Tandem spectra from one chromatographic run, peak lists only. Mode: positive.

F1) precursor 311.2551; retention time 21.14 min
90.9778 609
91.0530 401
118.0837 212
144.9180 231
146.9107 315
155.8862 302
186.9071 269
225.2212 625
296.8848 171
311.2526 999

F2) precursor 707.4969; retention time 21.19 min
346.1946 30
379.0538 37
437.2076 31
489.8657 29
608.3887 57
611.3569 56
663.4507 64
664.4558 110
685.7642 52
707.4913 999

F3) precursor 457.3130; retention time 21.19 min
133.0833 138
161.1309 150
172.1145 89
294.1804 93
320.8663 152
417.1432 90
425.2232 93
427.3009 95
442.8000 156
457.3129 999

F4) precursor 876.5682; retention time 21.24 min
86.0960 161
150.0612 116
218.9212 112
225.0528 99
248.1414 106
808.5802 999
809.5870 606
810.5835 270
811.4901 98
876.5690 426

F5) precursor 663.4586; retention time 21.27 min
495.2613 56
551.3291 144
552.3268 61
597.0973 34
607.3931 147
608.3911 140
609.3927 38
650.1916 35
652.7779 33
663.4623 999

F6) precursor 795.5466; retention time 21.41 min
549.3699 51
592.8162 70
623.4018 51
623.4349 42
650.3391 48
654.5524 64
728.1257 49
737.5088 55
761.4733 42
795.5452 999

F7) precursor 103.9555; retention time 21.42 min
60.0802 999
60.2369 80

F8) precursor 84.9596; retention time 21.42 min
61.7857 999

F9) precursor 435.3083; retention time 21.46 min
85.0995 106
133.0852 45
172.1149 59
232.0618 42
268.8174 64
323.1197 33
336.2141 50
367.2397 37
398.3512 33
435.3055 999

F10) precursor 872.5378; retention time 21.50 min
146.9816 71
227.2015 63
502.7773 49
590.4065 55
621.4849 103
746.4701 52
804.5494 999
805.5535 607
806.5571 166
872.5377 270

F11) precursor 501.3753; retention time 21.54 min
71.0858 54
178.1135 49
227.9541 48
247.1652 55
344.2280 43
382.7480 34
389.2610 34
463.3024 49
471.3497 70
501.3763 999

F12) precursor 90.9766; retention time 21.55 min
78.0321 999

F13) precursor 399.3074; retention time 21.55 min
61.0835 162
109.1014 85
110.0686 123
129.9888 120
146.9131 138
194.9365 79
221.1133 84
283.2591 124
370.1241 111
399.3065 999

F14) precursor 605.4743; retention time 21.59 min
69.0697 219
73.0643 241
123.0439 145
153.0514 133
226.9492 143
307.2621 150
351.2071 183
433.3591 169
475.3004 199
605.4811 999

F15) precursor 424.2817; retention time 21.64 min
81.0679 675
89.0562 361
90.9773 999
192.9168 366
194.0976 434
207.1321 418
220.9321 606
314.2313 322
315.1967 310
419.2460 435

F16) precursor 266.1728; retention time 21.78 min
69.0677 428
69.0860 73
85.0631 872
85.9978 999
86.0331 67
98.9833 234
129.9879 435
138.0122 138
158.8210 176

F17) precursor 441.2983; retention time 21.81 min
90.9747 56
121.0587 16
171.0052 38
315.1553 96
355.1866 18
359.3082 22
360.3073 43
360.3278 15
373.1202 38
441.3010 999

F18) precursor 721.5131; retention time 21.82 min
60.0806 384
153.0506 21
168.0694 20
250.1556 18
374.1226 21
647.5246 30
664.4694 21
690.5240 18
712.1583 19
721.5075 999

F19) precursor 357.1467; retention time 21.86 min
85.0995 119
90.0904 71
90.9734 36
96.0290 14
224.0911 29
227.2147 14
254.2126 62
284.1997 53
311.2203 66
357.1457 999

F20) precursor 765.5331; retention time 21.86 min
171.0995 39
184.0689 50
288.9227 36
407.3296 39
425.1262 65
428.9134 30
493.1192 31
626.5225 33
707.4984 33
765.5319 999

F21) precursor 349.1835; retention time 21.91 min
80.9470 16
91.0595 23
118.0735 42
218.9797 19
222.2418 12
256.1223 14
293.0981 61
349.1815 999

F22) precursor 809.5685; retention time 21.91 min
73.0641 277
184.0745 169
301.2079 67
337.1041 46
353.1820 43
461.1828 51
637.4268 49
653.4111 46
697.0695 73
809.5707 999

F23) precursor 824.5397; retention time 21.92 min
71.0715 85
74.0938 88
109.1025 85
123.0903 73
442.2363 64
493.3220 67
756.5485 999
757.5557 559
758.5545 120
824.5425 295

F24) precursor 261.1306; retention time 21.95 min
62.9810 41
70.9851 16
90.9836 94
107.0812 38
136.9885 125
146.9116 35
201.0127 14
220.2063 125
240.1487 21
261.1302 999

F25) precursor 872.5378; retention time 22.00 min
111.0052 40
745.4761 71
750.3976 40
756.5505 41
804.5498 999
805.5530 659
806.5564 207
872.5432 282

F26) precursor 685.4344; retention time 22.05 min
226.9498 62
409.2661 50
426.2715 32
427.2996 40
437.1792 39
483.0945 36
505.1011 65
533.1367 33
649.3875 45
685.4355 999

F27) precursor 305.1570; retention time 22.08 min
69.0697 145
90.9745 65
160.9826 43
162.0987 61
213.2403 47
244.2262 18
247.1273 55
281.9941 24
288.2513 91
305.1570 999

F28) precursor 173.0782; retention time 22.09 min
61.3179 281
69.2221 175
71.7480 154
98.6340 145
134.2626 148
147.0856 539
161.0462 999
161.0936 41
170.3505 66

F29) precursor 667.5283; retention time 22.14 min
223.0680 69
264.8681 80
327.2223 113
343.1815 101
361.2659 101
394.8894 68
463.2011 144
651.7249 92
655.4015 125
667.5261 999

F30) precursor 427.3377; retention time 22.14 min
60.0811 221
69.0687 169
84.0867 134
90.9752 196
151.0729 306
158.9634 278
227.1138 137
261.1275 166
396.3036 168
427.3388 999

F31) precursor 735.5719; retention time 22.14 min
84.0426 60
85.0645 96
184.0730 273
288.9220 59
307.1891 57
339.1123 67
406.2274 69
421.2396 77
463.1947 72
735.5703 999

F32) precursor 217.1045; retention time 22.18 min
61.9772 92
80.9472 999
81.0023 58
85.9655 127
90.9738 312
145.1024 116
161.1306 385
172.0753 339
184.2068 178
217.1037 857

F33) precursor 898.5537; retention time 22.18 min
170.1890 127
255.0454 91
730.5308 79
771.4885 168
809.9636 80
830.5637 999
831.5660 720
832.5720 719
875.2263 83
898.5477 326

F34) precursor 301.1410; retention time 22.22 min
71.9869 75
76.9962 405
88.0210 138
133.0842 999
151.1092 489
263.1964 109

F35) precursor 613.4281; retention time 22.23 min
74.0967 35
153.0520 28
175.1322 24
179.1298 30
309.8275 21
389.2589 29
508.3325 23
539.3467 18
583.4120 27
613.4268 999

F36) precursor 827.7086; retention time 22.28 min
125.1337 87
146.9821 125
158.9608 72
201.1302 113
624.8435 80
626.3973 121
647.4999 89
768.4647 92
771.4926 351
827.7104 999

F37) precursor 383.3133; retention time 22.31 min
67.0526 76
69.0453 171
98.0591 142
185.9574 81
195.1736 62
255.2116 72
268.2560 60
312.8183 62
368.3281 56
383.3124 999

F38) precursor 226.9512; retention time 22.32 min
83.0831 266
90.9766 999
91.0075 49
91.9147 40
97.0991 41
107.8844 57
136.0781 148
157.1009 417
185.8286 55

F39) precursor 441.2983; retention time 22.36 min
89.0595 153
90.9768 167
130.1550 101
246.9437 98
295.1495 72
301.2436 78
311.2027 133
344.8536 87
359.3130 129
441.2983 999

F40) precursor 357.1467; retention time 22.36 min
90.9759 250
116.0695 228
116.9979 205
135.0803 605
220.9323 741
240.2302 240
254.0781 262
284.1733 239
313.1992 408
357.1455 999

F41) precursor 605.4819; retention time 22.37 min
81.0672 456
123.1161 799
180.1066 374
221.0719 519
237.2226 395
309.2801 598
439.3860 357
526.3323 999
546.3813 508
576.3807 370

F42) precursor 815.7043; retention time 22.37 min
71.0852 77
86.0963 66
97.0991 83
315.1450 97
616.4625 96
758.5172 90
769.7711 102
775.4715 80
785.5770 61
815.7080 999

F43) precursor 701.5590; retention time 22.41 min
184.0732 131
226.9509 304
343.1936 105
344.8609 74
430.9113 130
563.5328 71
612.4109 95
682.7816 149
686.1992 76
701.5665 999

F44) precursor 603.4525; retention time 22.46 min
61.0293 92
121.0613 98
133.1002 80
147.1139 106
177.1105 69
233.1777 88
350.2625 69
405.2963 89
431.3818 126
603.4437 999

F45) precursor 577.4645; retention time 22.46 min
68.9950 114
211.0925 69
225.1585 75
288.9165 87
342.8744 83
406.3332 67
489.3906 60
531.3564 71
571.1501 94
577.4709 999

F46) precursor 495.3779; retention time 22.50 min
124.0486 304
126.0527 124
158.9616 163
219.2077 103
279.1951 104
292.2043 109
318.7892 143
323.1826 129
463.3561 217
495.3795 999

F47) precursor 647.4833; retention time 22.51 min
81.0703 149
249.1430 164
378.2634 147
407.7988 161
493.3404 162
496.8344 124
506.3491 139
553.3303 136
571.3278 127
647.4910 999

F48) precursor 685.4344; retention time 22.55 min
95.0852 105
177.1112 66
288.9108 110
358.0739 69
409.2864 45
438.7852 59
668.6743 96
681.2976 92
681.9250 67
685.4353 999

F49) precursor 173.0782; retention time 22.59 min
84.0880 379
92.9025 109
146.0826 984
160.0971 133
160.1090 44
173.0760 999

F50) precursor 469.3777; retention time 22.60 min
191.0815 354
205.0844 795
241.0366 335
282.9043 999
285.0656 420
297.9576 305
320.9326 442
337.0926 299
401.1746 461
410.8197 467

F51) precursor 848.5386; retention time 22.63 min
146.9839 111
185.1166 93
226.9489 97
597.4776 66
676.5212 64
780.5503 999
781.5555 444
782.5652 485
783.5582 82
848.5403 389

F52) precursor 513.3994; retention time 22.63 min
88.9282 539
123.0416 761
153.0356 515
265.1390 935
324.0529 579
355.2875 999
409.7874 669
442.3499 602
483.3795 513
496.3845 524

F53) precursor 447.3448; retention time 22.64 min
105.0123 117
129.9839 128
319.2251 180
323.2179 143
365.1402 106
367.1748 113
370.2963 136
402.2795 126
409.7290 142
447.3434 999

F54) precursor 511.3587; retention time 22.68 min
193.0822 167
218.8981 114
224.1696 115
259.2234 133
270.9785 109
309.2781 140
355.2530 86
433.1697 93
495.3818 134
511.3604 999

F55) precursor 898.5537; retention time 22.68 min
220.1772 97
436.2053 88
647.4977 78
745.1142 63
771.4961 72
830.5637 999
831.5674 383
832.5740 78
833.5727 66
898.5518 315

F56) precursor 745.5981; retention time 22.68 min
179.1114 129
282.7917 153
400.2927 85
474.2480 83
494.3411 70
553.8804 90
607.5011 61
678.4329 81
715.5583 108
745.5938 999

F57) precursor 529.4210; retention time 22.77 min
123.0420 145
200.9513 129
295.1474 102
344.8534 108
399.1696 183
449.7871 106
456.3038 166
484.3471 114
509.3146 263
529.4217 999

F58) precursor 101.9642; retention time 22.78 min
62.9286 63
62.9839 999
63.0050 113
63.0170 46

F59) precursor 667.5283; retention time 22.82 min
312.2956 250
321.1987 261
402.2379 170
419.2678 238
431.8890 238
476.8338 260
566.5670 191
622.7776 207
630.8475 197
667.5350 999

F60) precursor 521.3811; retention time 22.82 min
107.9645 160
253.0360 175
355.2805 408
372.8022 213
379.1989 176
389.9501 320
401.1297 155
422.8976 163
436.7913 219
521.3875 999

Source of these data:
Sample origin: Homo sapiens
MS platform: 6540 Q-TOF LC/MS
Preparation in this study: Intracellular metabolites extracted with cold acetonitrile/water and methanol:ACN:water; HSS T3 C18 reversed-phase UPLC, Agilent 6540 Q-TOF, positive mode, data-dependent MS/MS.
Treatment: IL-12/IL-18 cytokines
Time: 16 h
Material: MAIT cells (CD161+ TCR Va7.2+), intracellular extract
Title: Metabolomics Workbench ST001653 - GNPS Mucosal-Associated-Invariant-T (MAIT) cells stimulated with IL-12/IL-12, anti-CD3/CD28 or both for 16 hours
